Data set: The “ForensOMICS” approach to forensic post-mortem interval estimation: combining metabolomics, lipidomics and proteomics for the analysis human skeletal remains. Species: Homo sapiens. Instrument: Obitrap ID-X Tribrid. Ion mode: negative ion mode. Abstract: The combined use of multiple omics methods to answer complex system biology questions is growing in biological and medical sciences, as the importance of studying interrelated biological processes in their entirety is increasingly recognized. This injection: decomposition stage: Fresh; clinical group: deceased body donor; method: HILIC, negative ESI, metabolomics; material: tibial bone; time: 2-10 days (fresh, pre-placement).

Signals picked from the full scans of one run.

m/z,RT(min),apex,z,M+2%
586.325,1.53,5.1e4,-,-
422.256,1.53,3.6e4,-,-
489.266,1.53,3.6e4,-,-
353.145,1.54,4.4e4,-,-
432.992,1.54,3.9e4,-,-
395.154,1.54,3.2e4,-,-
473.253,1.55,1.4e5,1,-
452.139,1.55,1.0e5,1,-
561.346,1.55,6.3e4,-,-
404.079,1.55,4.0e4,-,-
518.300,1.56,8.1e4,-,-
355.110,1.56,6.9e4,-,-
411.268,1.56,6.2e4,-,-
407.167,1.56,6.0e4,-,-
1099.521,1.56,3.2e4,-,-
988.975,1.57,4.1e4,-,-
648.322,1.57,3.1e4,-,-
386.968,1.58,1.4e5,-,-
370.074,1.58,8.6e4,-,-
863.240,1.58,5.6e4,-,-
372.154,1.58,4.6e4,-,-
812.392,1.58,3.9e4,-,-
1045.985,1.58,3.5e4,-,-
701.188,1.59,1.6e5,-,-
728.207,1.59,9.3e4,-,-
364.966,1.59,8.4e4,-,-
925.441,1.59,7.8e4,-,-
370.242,1.59,6.7e4,-,-
624.113,1.59,6.2e4,-,-
703.187,1.59,5.6e4,-,-
597.094,1.59,4.7e4,-,-
1069.499,1.59,4.5e4,-,-
1125.520,1.59,3.9e4,-,-
537.114,1.59,3.9e4,-,-
601.127,1.59,1.5e5,-,-
1197.373,1.59,1.2e5,-,-
607.123,1.59,7.8e4,-,-
637.322,1.59,7.2e4,1,-
487.305,1.59,6.7e4,-,-
648.368,1.59,6.5e4,-,-
585.326,1.59,5.8e4,-,-
482.331,1.59,5.7e4,-,-
634.143,1.59,5.6e4,-,-
483.326,1.59,5.1e4,-,-
940.444,1.59,4.0e4,-,-
709.358,1.59,3.9e4,-,-
726.384,1.60,1.6e5,1,23
684.337,1.60,1.3e5,1,-
632.202,1.60,1.2e5,-,-
612.297,1.60,1.2e5,1,-
827.264,1.60,8.9e4,-,-
593.191,1.60,8.5e4,-,-
883.249,1.60,6.4e4,-,-
420.989,1.60,5.9e4,-,-
759.521,1.60,5.8e4,-,-
983.464,1.60,5.6e4,-,-
1009.501,1.60,5.3e4,-,-
1041.493,1.60,5.0e4,-,-
439.282,1.60,5.0e4,-,-
579.161,1.60,4.6e4,-,-
881.250,1.61,1.5e5,-,-
583.228,1.61,1.2e5,-,-
460.308,1.61,1.2e5,-,-
535.383,1.61,8.3e4,-,-
606.322,1.61,5.5e4,-,-
370.993,1.61,4.6e4,-,-
465.323,1.61,4.0e4,-,-
659.399,1.61,3.5e4,-,-
1104.523,1.61,3.3e4,-,-
645.245,1.62,1.5e5,-,-
526.205,1.62,1.4e5,-,-
445.071,1.62,1.1e5,-,-
521.170,1.62,1.1e5,-,-
498.021,1.62,8.2e4,-,-
695.333,1.62,7.7e4,-,-
639.309,1.62,7.6e4,-,-
909.449,1.62,6.8e4,-,-
504.205,1.62,6.5e4,-,-
388.159,1.62,6.2e4,-,-
598.283,1.62,5.8e4,-,-
416.282,1.62,5.7e4,-,-
681.206,1.62,5.4e4,-,-
525.302,1.62,4.5e4,-,-
891.279,1.63,1.5e5,-,-
556.163,1.63,1.3e5,-,-
553.223,1.63,1.2e5,-,-
797.214,1.63,1.2e5,-,-
399.237,1.63,9.7e4,-,-
667.306,1.63,8.9e4,-,-
509.235,1.63,8.1e4,-,-
519.155,1.63,7.8e4,-,-
644.214,1.63,7.6e4,-,-
1007.327,1.63,7.5e4,-,-
913.262,1.63,7.5e4,-,-
383.117,1.63,7.4e4,-,-
357.053,1.63,6.9e4,-,-
580.271,1.63,6.5e4,-,-
417.071,1.63,6.3e4,-,-
481.203,1.63,6.0e4,-,-
593.255,1.64,1.6e5,1,-
